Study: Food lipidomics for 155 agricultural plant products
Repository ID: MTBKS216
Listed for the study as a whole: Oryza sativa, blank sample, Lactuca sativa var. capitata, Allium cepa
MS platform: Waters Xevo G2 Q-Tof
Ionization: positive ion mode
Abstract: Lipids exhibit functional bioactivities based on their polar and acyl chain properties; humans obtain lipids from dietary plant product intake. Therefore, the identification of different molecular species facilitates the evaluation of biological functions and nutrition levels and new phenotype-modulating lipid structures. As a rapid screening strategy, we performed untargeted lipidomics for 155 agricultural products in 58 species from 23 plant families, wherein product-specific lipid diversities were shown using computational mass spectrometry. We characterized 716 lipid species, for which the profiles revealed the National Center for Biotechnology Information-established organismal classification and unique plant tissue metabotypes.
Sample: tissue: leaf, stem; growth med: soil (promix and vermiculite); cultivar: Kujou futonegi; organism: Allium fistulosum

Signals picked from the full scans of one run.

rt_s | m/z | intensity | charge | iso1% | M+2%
53 | 135.119 | 3.7e2 | - | - | -
53 | 147.935 | 6.6e2 | - | - | -
54 | 227.163 | 1.1e3 | - | - | -
54 | 344.941 | 3.4e2 | - | - | -
54 | 153.127 | 3.6e2 | - | - | -
54 | 333.277 | 2.6e2 | - | - | -
54 | 464.927 | 5.6e2 | - | - | -
54 | 237.185 | 3.6e2 | - | - | -
55 | 118.089 | 4.0e2 | - | - | -
55 | 191.179 | 3.6e2 | - | - | -
55 | 171.148 | 3.3e2 | - | - | -
55 | 104.984 | 2.9e2 | - | - | -
55 | 550.988 | 2.9e2 | - | - | -
55 | 197.003 | 7.9e2 | - | - | -
55 | 147.032 | 5.1e2 | - | - | -
55 | 135.116 | 4.7e2 | - | - | -
55 | 146.981 | 4.2e2 | - | - | -
55 | 275.203 | 2.9e2 | - | - | -
55 | 452.323 | 4.0e2 | - | - | -
55 | 115.059 | 2.8e2 | - | - | -
56 | 466.927 | 6.7e2 | - | - | -
56 | 227.166 | 9.5e2 | 1 | 26 | -
56 | 188.957 | 6.1e2 | - | - | -
56 | 288.285 | 3.3e2 | - | - | -
56 | 342.941 | 4.7e2 | - | - | -
56 | 518.996 | 2.7e2 | - | - | -
57 | 293.211 | 1.1e3 | - | - | -
57 | 136.960 | 6.1e2 | - | - | -
57 | 519.025 | 3.1e2 | - | - | -
57 | 298.968 | 3.5e2 | - | - | -
57 | 144.982 | 9.9e2 | - | - | -
57 | 277.182 | 5.4e2 | - | - | -
57 | 516.989 | 5.0e2 | - | - | -
57 | 149.022 | 3.1e2 | - | - | -
57 | 386.975 | 3.2e2 | - | - | -
58 | 517.012 | 6.2e2 | - | - | -
58 | 197.003 | 4.3e2 | - | - | -
58 | 301.217 | 4.1e2 | - | - | -
58 | 155.978 | 2.7e2 | - | - | -
58 | 221.117 | 1.5e3 | - | - | -
58 | 294.205 | 1.3e3 | - | - | -
59 | 277.178 | 6.9e2 | - | - | -
59 | 155.974 | 4.0e2 | - | - | -
59 | 149.026 | 3.6e2 | - | - | -
59 | 452.316 | 5.6e2 | - | - | -
60 | 187.129 | 4.6e2 | - | - | -
61 | 118.087 | 5.4e2 | - | - | -
62 | 203.106 | 2.9e2 | - | - | -
63 | 171.147 | 4.0e2 | - | - | -
63 | 131.051 | 2.8e2 | - | - | -
65 | 129.102 | 3.2e2 | - | - | -
66 | 266.991 | 3.5e2 | - | - | -
67 | 168.926 | 3.4e2 | - | - | -
67 | 171.151 | 3.3e2 | - | - | -
67 | 267.004 | 5.8e2 | - | - | -
67 | 404.980 | 3.7e2 | - | - | -
67 | 170.134 | 3.0e2 | - | - | -
68 | 309.222 | 5.9e2 | - | - | -
68 | 271.031 | 3.6e2 | - | - | -
68 | 551.012 | 3.0e2 | - | - | -
68 | 235.171 | 2.6e2 | - | - | -
68 | 327.232 | 8.6e2 | - | - | -
68 | 170.124 | 7.3e2 | - | - | -
68 | 136.956 | 4.0e2 | - | - | -
68 | 207.160 | 2.8e2 | - | - | -
68 | 296.223 | 3.8e2 | - | - | -
68 | 146.981 | 3.7e2 | - | - | -
69 | 269.012 | 4.3e2 | - | - | -
69 | 599.406 | 5.6e2 | 1 | 39 | -
69 | 301.209 | 3.3e2 | - | - | -
69 | 241.210 | 2.7e2 | - | - | -
69 | 188.958 | 7.4e2 | - | - | -
69 | 182.985 | 3.5e2 | - | - | -
69 | 145.012 | 3.3e2 | - | - | -
70 | 147.032 | 2.8e2 | - | - | -
70 | 266.998 | 4.1e2 | - | - | -
70 | 374.913 | 9.9e2 | - | - | -
70 | 644.916 | 4.1e2 | - | - | -
70 | 551.004 | 2.8e2 | - | - | -
71 | 113.041 | 5.3e2 | - | - | -
71 | 599.428 | 3.8e2 | - | - | -
71 | 376.911 | 9.6e2 | - | - | -
71 | 298.966 | 5.4e2 | - | - | -
71 | 118.088 | 6.9e2 | - | - | -
71 | 316.321 | 4.4e2 | - | - | -
71 | 171.147 | 3.3e2 | - | - | -
72 | 279.229 | 3.9e2 | - | - | -
72 | 304.275 | 3.1e2 | - | - | -
72 | 330.937 | 4.2e2 | - | - | -
72 | 137.097 | 3.2e2 | - | - | -
72 | 330.942 | 3.7e2 | - | - | -
72 | 111.092 | 3.5e2 | - | - | -
73 | 199.174 | 3.0e2 | - | - | -
73 | 279.232 | 6.7e2 | - | - | -
73 | 190.957 | 5.5e2 | - | - | -
73 | 391.262 | 5.3e2 | - | - | -
73 | 601.430 | 3.5e2 | - | - | -
73 | 327.234 | 3.6e2 | - | - | -
73 | 146.981 | 2.8e2 | - | - | -
74 | 149.931 | 8.4e2 | - | - | -
74 | 296.256 | 2.8e2 | - | - | -
74 | 332.279 | 1.4e3 | - | - | -
74 | 170.126 | 4.4e2 | - | - | -
74 | 117.075 | 3.5e2 | - | - | -
74 | 269.180 | 2.6e2 | - | - | -
74 | 267.171 | 5.6e2 | - | - | -
74 | 182.991 | 5.4e2 | - | - | -
75 | 207.168 | 3.7e2 | - | - | -
75 | 200.200 | 4.2e2 | - | - | -
75 | 280.157 | 5.6e2 | - | - | -
75 | 170.131 | 4.9e2 | - | - | -
76 | 197.005 | 3.2e2 | - | - | -
76 | 519.331 | 8.9e2 | - | - | -
76 | 191.071 | 4.2e2 | - | - | -
76 | 206.092 | 4.0e2 | - | - | -
76 | 147.030 | 4.0e2 | - | - | -
76 | 113.043 | 3.4e2 | - | - | -
76 | 155.973 | 2.9e2 | - | - | -
77 | 171.150 | 6.1e2 | - | - | -
77 | 301.131 | 3.5e2 | - | - | -
77 | 131.054 | 2.6e2 | - | - | -
77 | 167.033 | 5.6e2 | - | - | -
77 | 129.101 | 5.0e2 | - | - | -
77 | 1034.585 | 3.5e2 | - | - | -
77 | 182.982 | 3.3e2 | - | - | -
77 | 265.143 | 9.4e2 | - | - | -
77 | 147.930 | 7.9e2 | - | - | -
77 | 476.279 | 6.2e2 | - | - | -
77 | 383.254 | 5.8e2 | - | - | -
77 | 318.289 | 4.0e2 | - | - | -
77 | 397.300 | 3.1e2 | - | - | -
77 | 267.004 | 2.8e2 | - | - | -
78 | 150.027 | 1.0e3 | - | - | -
78 | 190.952 | 6.1e2 | - | - | -
78 | 1033.584 | 9.7e2 | - | - | -
78 | 342.298 | 4.8e2 | - | - | -
78 | 601.428 | 3.3e2 | - | - | -
78 | 209.081 | 1.5e3 | - | - | -
78 | 476.263 | 5.9e2 | - | - | -
79 | 383.259 | 5.7e2 | 1 | 31 | -
79 | 1034.569 | 4.5e2 | - | - | -
79 | 144.985 | 4.6e2 | - | - | -
79 | 296.261 | 3.6e2 | - | - | -
79 | 113.043 | 2.8e2 | - | - | -
79 | 190.961 | 4.7e2 | - | - | -
79 | 298.278 | 2.9e2 | - | - | -
79 | 599.413 | 2.8e2 | - | - | -
80 | 476.289 | 4.3e2 | - | - | -
80 | 181.120 | 2.7e2 | - | - | -
80 | 171.146 | 8.7e2 | - | - | -
80 | 869.501 | 8.3e2 | 1 | 66 | -
80 | 342.293 | 4.6e2 | - | - | -
80 | 416.328 | 4.0e2 | - | - | -
80 | 241.207 | 3.0e2 | - | - | -
80 | 723.432 | 2.9e2 | - | - | -
80 | 188.961 | 5.4e2 | - | - | -
80 | 182.986 | 4.0e2 | - | - | -
80 | 191.070 | 3.5e2 | - | - | -
80 | 280.266 | 3.3e2 | - | - | -
80 | 273.186 | 3.0e2 | - | - | -
80 | 891.467 | 3.0e2 | - | - | -
80 | 316.317 | 6.4e2 | - | - | -
81 | 416.324 | 7.9e2 | - | - | -
81 | 519.334 | 7.9e2 | - | - | -
81 | 476.273 | 6.4e2 | - | - | -
81 | 600.414 | 3.4e2 | - | - | -
81 | 602.446 | 3.6e2 | - | - | -
81 | 455.179 | 2.6e2 | - | - | -
82 | 599.402 | 2.7e2 | - | - | -
82 | 397.310 | 8.4e2 | - | - | -
82 | 241.201 | 4.0e2 | - | - | -
83 | 601.419 | 6.1e2 | 1 | 28 | -
83 | 330.267 | 2.8e2 | - | - | -
83 | 519.326 | 6.9e2 | - | - | -
83 | 199.171 | 3.6e2 | - | - | -
83 | 724.436 | 3.2e2 | - | - | -
83 | 139.048 | 2.6e2 | - | - | -
84 | 618.433 | 3.6e2 | - | - | -
84 | 197.006 | 9.6e2 | - | - | -
84 | 118.087 | 7.5e2 | - | - | -
84 | 618.417 | 3.1e2 | - | - | -
84 | 145.014 | 2.6e2 | - | - | -
84 | 190.961 | 1.0e3 | - | - | -
84 | 111.096 | 2.9e2 | - | - | -
84 | 171.150 | 7.3e2 | - | - | -
84 | 723.416 | 3.3e2 | - | - | -
84 | 855.462 | 2.9e2 | - | - | -
85 | 190.967 | 3.2e2 | - | - | -
85 | 196.995 | 4.0e2 | - | - | -
85 | 714.514 | 5.0e2 | - | - | -
86 | 601.409 | 3.4e2 | - | - | -
86 | 146.976 | 3.2e2 | - | - | -
86 | 279.089 | 3.1e2 | - | - | -
86 | 599.416 | 3.0e2 | - | - | -
86 | 1017.044 | 3.2e2 | - | - | -
87 | 723.431 | 5.5e2 | - | - | -
87 | 149.026 | 4.7e2 | - | - | -
88 | 197.001 | 3.8e2 | - | - | -
88 | 199.167 | 3.0e2 | - | - | -
88 | 497.316 | 3.4e2 | - | - | -
